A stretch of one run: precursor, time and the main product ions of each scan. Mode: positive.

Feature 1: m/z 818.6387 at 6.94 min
184.0731 / 12;
633.5806 / 28;
677.5487 / 14;
760.5846 / 100

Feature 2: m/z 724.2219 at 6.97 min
278.2882 / 7;
308.3129 / 4;
361.2682 / 63;
361.2860 / 34;
364.2659 / 59;
386.2449 / 8;
577.5030 / 22;
577.5269 / 100;
583.4995 / 5

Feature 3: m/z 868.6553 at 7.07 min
184.0724 / 9;
683.5955 / 69;
810.5999 / 100

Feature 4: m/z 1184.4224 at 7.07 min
289.1511 / 14;
588.3123 / 6;
614.3327 / 7;
803.4092 / 6;
888.5750 / 7;
937.6034 / 11;
938.1144 / 11;
938.6082 / 5;
994.1532 / 10;
994.6506 / 10;
995.1398 / 5;
1015.5580 / 8;
1050.6779 / 6;
1051.1956 / 11;
1051.6920 / 7;
1088.3374 / 19;
1121.0305 / 24;
1121.3629 / 100;
1121.6959 / 12;
1124.2283 / 7;
1124.7264 / 12;
1125.2223 / 7;
1140.3698 / 18;
1173.7557 / 8;
1174.2617 / 16;
1174.7594 / 13;
1178.3853 / 12;
1178.7134 / 25

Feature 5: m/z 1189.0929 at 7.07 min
289.1500 / 6;
588.3118 / 3;
614.3294 / 3;
713.3884 / 2;
803.4079 / 3;
831.0273 / 3;
887.5654 / 3;
937.1043 / 7;
993.6511 / 6;
1014.5528 / 2;
1050.1910 / 6;
1087.3357 / 8;
1087.6768 / 3;
1120.3538 / 38;
1120.6892 / 10;
1123.7253 / 7;
1139.3680 / 5;
1161.6425 / 3;
1173.2582 / 9;
1177.3846 / 2;
1177.7051 / 9;
1178.0474 / 2;
1183.3853 / 100;
1183.7197 / 31;
1184.0490 / 3

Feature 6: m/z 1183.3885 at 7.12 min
190.0800 / 1;
289.1514 / 5;
402.2325 / 2;
515.2576 / 1;
588.3135 / 3;
614.3297 / 3;
781.5115 / 1;
803.4048 / 3;
831.0363 / 3;
887.5573 / 2;
902.4509 / 2;
937.1116 / 6;
993.6515 / 5;
994.1379 / 1;
1014.5588 / 2;
1050.1935 / 6;
1087.3339 / 7;
1087.6708 / 2;
1120.3552 / 35;
1120.6930 / 10;
1123.7250 / 5;
1139.3615 / 5;
1173.2565 / 8;
1173.7626 / 3;
1177.3701 / 3;
1177.7035 / 12;
1178.0347 / 2;
1183.3809 / 100

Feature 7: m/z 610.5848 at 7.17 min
59.0626 / 15;
252.2697 / 5;
264.2676 / 25;
282.2774 / 3;
311.2557 / 2;
312.2627 / 3;
313.2636 / 2;
328.3193 / 1;
337.2715 / 2;
338.2752 / 3;
339.2794 / 2;
534.5223 / 3;
562.5547 / 5;
574.5585 / 17;
575.4962 / 11;
592.5665 / 67;
593.5129 / 2;
610.5872 / 100

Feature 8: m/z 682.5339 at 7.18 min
95.0860 / 1;
109.1036 / 2;
119.0883 / 1;
121.0970 / 2;
123.1195 / 1;
129.0592 / 1;
133.0999 / 1;
137.1330 / 1;
171.1153 / 7;
189.1596 / 3;
213.1606 / 1;
269.2252 / 7;
287.2414 / 6;
293.2266 / 2;
337.2763 / 18;
361.2643 / 9;
361.2831 / 15;
385.2810 / 1;
535.4733 / 2;
623.3514 / 4;
647.4750 / 3;
647.5029 / 11;
647.5295 / 1;
665.4854 / 4;
665.5240 / 21;
682.5417 / 100

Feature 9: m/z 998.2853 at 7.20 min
147.0650 / 1;
207.0312 / 1;
221.0846 / 1;
223.0645 / 2;
266.9975 / 2;
281.0501 / 7;
295.1023 / 1;
297.0831 / 2;
341.0161 / 7;
355.0707 / 22;
371.1005 / 25;
415.0366 / 1;
429.0887 / 18;
445.1199 / 17;
503.1068 / 10;
519.1383 / 3;
593.1579 / 1;
651.1509 / 1;
725.1718 / 1;
741.1945 / 1;
947.2137 / 1;
963.2524 / 17;
998.2863 / 100

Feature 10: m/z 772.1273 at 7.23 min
184.0723 / 10;
264.2676 / 12;
562.5573 / 5;
574.5529 / 29;
576.5711 / 4;
592.5663 / 36;
610.5779 / 4;
630.5563 / 3;
754.6193 / 100

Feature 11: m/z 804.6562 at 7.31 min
184.0733 / 12;
388.2599 / 13;
415.3176 / 5;
417.3336 / 35;
540.3442 / 2;
663.5737 / 15;
746.6038 / 100

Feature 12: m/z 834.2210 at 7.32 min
184.0742 / 2;
207.0318 / 1;
223.0608 / 3;
266.9953 / 4;
281.0523 / 6;
297.0808 / 2;
341.0164 / 8;
355.0706 / 27;
371.0996 / 29;
429.0910 / 13;
445.1172 / 15;
447.0860 / 2;
521.1166 / 1;
648.5742 / 1;
648.6111 / 1;
653.6050 / 1;
746.6091 / 1;
747.6085 / 1;
815.6775 / 3;
834.2178 / 100

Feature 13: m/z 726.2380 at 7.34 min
335.2559 / 4;
337.2578 / 8;
337.2769 / 19;
339.2820 / 100;
388.2615 / 51;
585.5286 / 56

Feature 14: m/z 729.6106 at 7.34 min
121.1019 / 3;
135.1174 / 3;
247.2422 / 3;
248.2457 / 2;
265.2529 / 6;
266.2561 / 5;
287.2737 / 2;
288.2772 / 2;
292.3004 / 8;
293.3034 / 7;
305.2844 / 6;
306.2880 / 8;
308.2950 / 3;
309.2982 / 3;
339.2887 / 95;
340.2924 / 93;
390.2760 / 100;
391.2801 / 94;
447.3040 / 2;
462.2982 / 16;
463.3017 / 24;
464.3137 / 5;
465.3175 / 6;
570.5310 / 5;
587.5387 / 14;
588.5417 / 100;
711.5516 / 20;
727.2358 / 7

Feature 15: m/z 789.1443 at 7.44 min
86.0975 / 4;
124.9998 / 8;
184.0727 / 100;
185.0749 / 7;
524.3702 / 3;
786.0992 / 4;
787.0984 / 2

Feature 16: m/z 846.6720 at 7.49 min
184.0723 / 11;
661.6100 / 96;
788.6138 / 100

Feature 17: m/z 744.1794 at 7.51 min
135.1169 / 4;
184.0727 / 27;
339.2814 / 17;
340.2871 / 26;
341.2990 / 8;
354.3083 / 18;
390.2732 / 7;
405.3016 / 6;
477.3350 / 3;
601.6387 / 4;
602.5488 / 6;
603.5090 / 26;
603.5356 / 100;
628.5024 / 17;
629.5546 / 6;
726.5903 / 6

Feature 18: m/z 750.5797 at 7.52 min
88.1121 / 2;
266.2515 / 3;
341.2968 / 2;
361.2740 / 8;
390.2580 / 2;
605.5485 / 17;
606.5499 / 3;
606.5771 / 3;
607.5579 / 33;
608.5590 / 33;
609.5580 / 100;
707.4936 / 12;
746.5781 / 2;
748.1288 / 3

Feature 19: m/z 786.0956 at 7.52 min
124.9997 / 3;
184.0730 / 100;
263.2567 / 3;
264.2652 / 2;
588.5728 / 5;
605.5941 / 6;
606.5843 / 7;
623.6139 / 6;
767.6436 / 16;
768.6362 / 19

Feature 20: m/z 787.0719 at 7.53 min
125.0014 / 2;
184.0731 / 100;
185.0759 / 6;
250.2505 / 3;
264.2685 / 4;
576.5723 / 3;
588.5685 / 12;
589.5673 / 3;
606.5844 / 12;
768.6317 / 43;
769.6320 / 7;
787.0665 / 2

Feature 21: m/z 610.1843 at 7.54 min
73.0477 / 1;
147.0656 / 2;
221.0844 / 9;
266.9981 / 9;
281.0491 / 11;
311.2575 / 8;
313.2743 / 2;
326.9646 / 2;
337.2721 / 2;
339.2895 / 9;
355.0696 / 49;
371.1021 / 1;
400.9881 / 5;
415.0343 / 4;
489.0555 / 2;
575.5028 / 17;
577.1245 / 2;
593.5122 / 2;
610.1831 / 100

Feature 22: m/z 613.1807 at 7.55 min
73.0498 / 1;
147.0648 / 1;
221.0877 / 2;
222.0841 / 2;
223.0849 / 2;
224.0788 / 1;
267.0019 / 3;
268.0001 / 2;
268.9917 / 2;
281.0489 / 2;
282.0488 / 3;
283.0513 / 3;
284.0549 / 1;
328.9681 / 1;
340.2954 / 1;
355.0695 / 5;
356.0711 / 9;
357.0694 / 11;
358.0703 / 11;
402.9784 / 1;
403.9895 / 1;
418.0324 / 2;
491.0345 / 1;
577.4996 / 2;
580.1277 / 2;
596.1582 / 1;
611.2054 / 1;
613.1793 / 100

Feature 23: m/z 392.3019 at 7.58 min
71.0856 / 4;
121.0279 / 3;
149.0234 / 100;
150.0266 / 58;
167.0338 / 16;
168.0362 / 6;
279.1574 / 4;
280.1646 / 5

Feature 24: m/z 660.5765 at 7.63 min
203.1797 / 6;
265.2516 / 2;
269.2268 / 11;
287.2371 / 16;
313.2720 / 11;
337.2747 / 2;
339.2888 / 100;
361.2745 / 20;
387.2881 / 8;
625.5151 / 20;
643.5278 / 44

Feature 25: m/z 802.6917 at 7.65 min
184.0729 / 20;
264.2690 / 5;
265.2709 / 4;
313.2743 / 12;
339.2878 / 18;
341.3047 / 20;
367.3216 / 12;
592.6009 / 3;
602.5871 / 2;
603.5917 / 5;
604.5961 / 19;
605.5494 / 62;
620.5946 / 5;
621.5986 / 13;
622.6053 / 65;
623.5566 / 25;
638.6099 / 5;
639.6121 / 11;
640.6191 / 100;
759.5294 / 6;
784.6532 / 78

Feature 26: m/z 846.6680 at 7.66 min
184.0735 / 10;
661.6116 / 65;
788.6147 / 100

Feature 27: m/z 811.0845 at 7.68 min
184.0724 / 3;
284.2933 / 5;
612.6097 / 4;
630.6171 / 80;
631.6257 / 2;
648.6278 / 100;
649.6343 / 5;
751.5297 / 3;
792.6688 / 5

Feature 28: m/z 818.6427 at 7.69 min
184.0731 / 5;
185.0771 / 1;
264.2685 / 1;
602.5967 / 1;
603.5890 / 3;
605.6008 / 1;
621.5987 / 6;
621.6320 / 1;
633.5789 / 15;
638.5910 / 1;
639.6026 / 1;
731.5721 / 2;
760.5843 / 30;
783.6505 / 18;
801.6607 / 18;
813.6833 / 1;
818.6465 / 100

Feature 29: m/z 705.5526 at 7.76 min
184.0751 / 3;
258.2587 / 1;
286.2467 / 1;
294.3118 / 2;
307.3071 / 1;
308.3031 / 2;
313.2739 / 15;
314.2776 / 14;
392.2695 / 1;
392.2947 / 8;
393.2999 / 7;
419.2504 / 1;
563.5311 / 1;
564.5424 / 11;
687.5315 / 1;
702.3013 / 1;
705.5607 / 100

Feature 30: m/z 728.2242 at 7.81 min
247.2440 / 8;
337.2686 / 7;
339.2849 / 100;
390.2809 / 47;
392.2953 / 6;
462.2981 / 18;
587.5221 / 6;
587.5411 / 8;
587.5660 / 13

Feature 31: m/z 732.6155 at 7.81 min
266.2552 / 2;
294.3142 / 3;
295.3185 / 4;
307.2985 / 4;
308.3003 / 7;
309.3044 / 4;
339.2889 / 70;
340.2925 / 100;
341.2953 / 64;
392.2913 / 38;
393.2955 / 58;
394.2978 / 37;
462.2958 / 3;
463.2981 / 8;
464.3035 / 7;
589.5509 / 7;
590.5581 / 9;
591.5614 / 68;
714.5669 / 9;
730.2429 / 3

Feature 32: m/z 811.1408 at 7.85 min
252.2679 / 3;
264.2686 / 36;
265.2718 / 2;
282.2789 / 4;
600.6074 / 2;
612.6065 / 16;
613.6108 / 4;
614.6193 / 3;
630.6172 / 51;
631.6205 / 14;
648.6284 / 7;
649.6307 / 2;
792.6709 / 100;
793.6737 / 39

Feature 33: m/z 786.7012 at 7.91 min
264.2682 / 11;
265.2717 / 11;
266.2746 / 4;
587.5945 / 3;
588.5962 / 10;
604.5983 / 6;
605.6050 / 12;
606.6082 / 34;
624.6186 / 6;
767.6569 / 3;
768.6605 / 100

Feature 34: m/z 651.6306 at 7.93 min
264.2702 / 10;
265.2693 / 14;
265.2900 / 2;
266.2766 / 15;
267.2878 / 2;
283.2762 / 3;
354.3105 / 4;
613.6227 / 2;
615.6309 / 8;
616.5249 / 2;
616.5339 / 4;
631.6157 / 4;
631.6556 / 5;
632.6170 / 8;
633.6251 / 100;
634.5588 / 2;
651.6399 / 40

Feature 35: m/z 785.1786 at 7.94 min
252.2684 / 3;
264.2687 / 41;
265.2720 / 4;
282.2787 / 4;
574.5899 / 2;
586.5919 / 15;
587.5944 / 4;
588.6078 / 3;
604.6024 / 50;
605.6048 / 17;
622.6136 / 7;
623.6152 / 2;
766.6541 / 100;
767.6568 / 44

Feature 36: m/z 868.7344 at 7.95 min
59.0634 / 2;
184.0736 / 1;
264.2681 / 2;
612.6067 / 2;
630.6166 / 11;
648.6269 / 2;
792.6690 / 25;
810.6766 / 8;
865.9612 / 1;
868.7308 / 100

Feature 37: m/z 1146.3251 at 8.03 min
221.0860 / 1;
267.0013 / 1;
281.0512 / 3;
297.0839 / 1;
341.0180 / 2;
355.0676 / 12;
371.0999 / 12;
415.0374 / 1;
429.0879 / 8;
445.1194 / 9;
503.1069 / 4;
519.1334 / 2;
577.1170 / 1;
651.1415 / 1;
1095.2504 / 1;
1111.2881 / 10;
1146.3270 / 100

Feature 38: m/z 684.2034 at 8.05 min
73.0490 / 1;
147.0651 / 1;
207.0325 / 2;
221.0837 / 5;
266.9983 / 2;
281.0506 / 3;
295.1019 / 1;
324.9847 / 1;
341.0179 / 18;
355.0695 / 12;
400.9854 / 2;
429.0876 / 29;
445.1199 / 1;
475.0071 / 1;
489.0513 / 1;
682.0114 / 1;
684.2006 / 100

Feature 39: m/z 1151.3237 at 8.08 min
373.1032 / 10;
374.0983 / 5;
429.0821 / 1;
430.1001 / 1;
432.0831 / 8;
433.0836 / 3;
816.6575 / 11;
1116.2660 / 2;
1116.3058 / 18;
1151.3152 / 100

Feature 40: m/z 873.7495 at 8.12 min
184.0734 / 15;
687.6251 / 6;
688.6298 / 77;
815.6993 / 100

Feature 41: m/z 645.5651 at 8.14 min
171.1175 / 4;
185.1336 / 4;
189.1637 / 6;
203.1809 / 10;
259.2041 / 4;
259.2433 / 3;
264.2703 / 11;
265.2708 / 5;
269.2253 / 19;
278.2839 / 6;
279.2883 / 2;
287.2388 / 57;
297.2995 / 3;
341.3056 / 100;
361.2782 / 19;
627.4988 / 3;
627.5356 / 36;
627.6262 / 9;
643.4954 / 4

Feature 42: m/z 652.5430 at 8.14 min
264.2723 / 1;
267.3103 / 2;
283.2750 / 1;
285.3004 / 2;
353.2888 / 2;
354.1515 / 2;
355.2852 / 24;
379.2878 / 20;
381.2928 / 2;
381.3145 / 3;
383.3204 / 3;
407.3158 / 4;
409.3361 / 7;
547.4696 / 12;
547.5061 / 2;
575.5013 / 16;
616.5925 / 4;
616.6504 / 2;
633.6506 / 6;
634.6369 / 49;
635.5172 / 3;
650.4626 / 2;
652.5493 / 100

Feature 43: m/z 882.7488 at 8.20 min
59.0613 / 1;
184.0728 / 1;
264.2704 / 1;
626.6041 / 1;
626.6252 / 1;
644.6248 / 2;
644.6581 / 1;
662.6432 / 1;
685.6044 / 1;
697.5187 / 1;
806.6772 / 10;
822.7031 / 1;
823.5288 / 2;
823.5535 / 1;
824.6839 / 6;
824.7257 / 2;
852.6451 / 3;
880.6098 / 1;
882.7458 / 100

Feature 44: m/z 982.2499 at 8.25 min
223.0631 / 1;
267.0031 / 1;
281.0510 / 3;
297.0810 / 1;
341.0185 / 4;
355.0677 / 13;
371.0993 / 16;
415.0320 / 1;
429.0890 / 7;
445.1207 / 10;
503.1095 / 2;
519.1343 / 2;
521.1096 / 1;
979.1017 / 1;
982.2573 / 100

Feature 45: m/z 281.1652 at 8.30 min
121.0278 / 4;
122.0320 / 4;
123.0305 / 3;
149.0233 / 52;
150.0264 / 79;
151.0271 / 100;
205.0876 / 5;
206.0878 / 8;
207.0911 / 16;
281.1645 / 22

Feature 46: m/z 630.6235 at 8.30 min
262.2533 / 3;
264.2681 / 100;
266.2851 / 8;
282.2849 / 7;
289.2431 / 2;
356.2837 / 12;
357.2914 / 10;
384.3137 / 3;
385.3293 / 8;
497.4718 / 6;
525.4855 / 3;
595.5035 / 5;
612.5819 / 4;
612.6033 / 26

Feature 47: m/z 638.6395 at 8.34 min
264.2646 / 2;
266.2880 / 6;
284.2933 / 11;
302.3016 / 2;
337.2754 / 9;
339.2925 / 15;
341.3042 / 9;
354.3711 / 4;
509.1754 / 1;
519.4597 / 3;
565.2431 / 1;
602.6359 / 3;
603.5377 / 43;
603.5808 / 1;
620.5731 / 6;
620.6313 / 64;
621.3015 / 11;
621.3282 / 1;
621.5211 / 2;
621.5510 / 1;
621.5809 / 2;
636.6046 / 2;
638.6440 / 100

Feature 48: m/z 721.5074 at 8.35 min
59.0614 / 4;
59.0733 / 1;
184.0733 / 3;
185.0724 / 1;
580.5258 / 2;
580.5699 / 2;
606.5577 / 10;
719.2188 / 2;
721.5036 / 100

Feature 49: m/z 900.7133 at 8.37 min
88.1132 / 3;
184.0731 / 9;
264.2691 / 3;
632.6351 / 6;
633.6370 / 10;
715.6600 / 6;
794.6829 / 15;
795.6901 / 31;
812.6908 / 9;
813.7029 / 20;
842.6611 / 100

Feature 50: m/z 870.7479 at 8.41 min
59.0632 / 3;
184.0733 / 2;
264.2682 / 3;
614.6243 / 3;
632.6346 / 13;
650.6476 / 2;
685.6125 / 1;
794.6888 / 29;
812.6982 / 9;
867.9729 / 1;
870.7466 / 100

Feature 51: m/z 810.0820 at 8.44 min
184.0734 / 23;
264.2686 / 36;
392.2889 / 55;
417.3281 / 17;
418.3396 / 11;
419.3495 / 100;
419.3724 / 16;
421.3743 / 28;
467.3669 / 10;
493.3863 / 10;
494.4115 / 18;
548.4619 / 11;
612.5851 / 15;
626.5759 / 11;
629.5916 / 16;
630.5992 / 26;
630.6217 / 41;
669.6202 / 26;
669.6352 / 16;
750.5420 / 12;
750.5737 / 83;
774.6703 / 22;
782.5621 / 13;
782.6298 / 10;
791.6389 / 29;
791.6815 / 20;
792.6642 / 82;
792.6934 / 51

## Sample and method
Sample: run type: pooled QC
Data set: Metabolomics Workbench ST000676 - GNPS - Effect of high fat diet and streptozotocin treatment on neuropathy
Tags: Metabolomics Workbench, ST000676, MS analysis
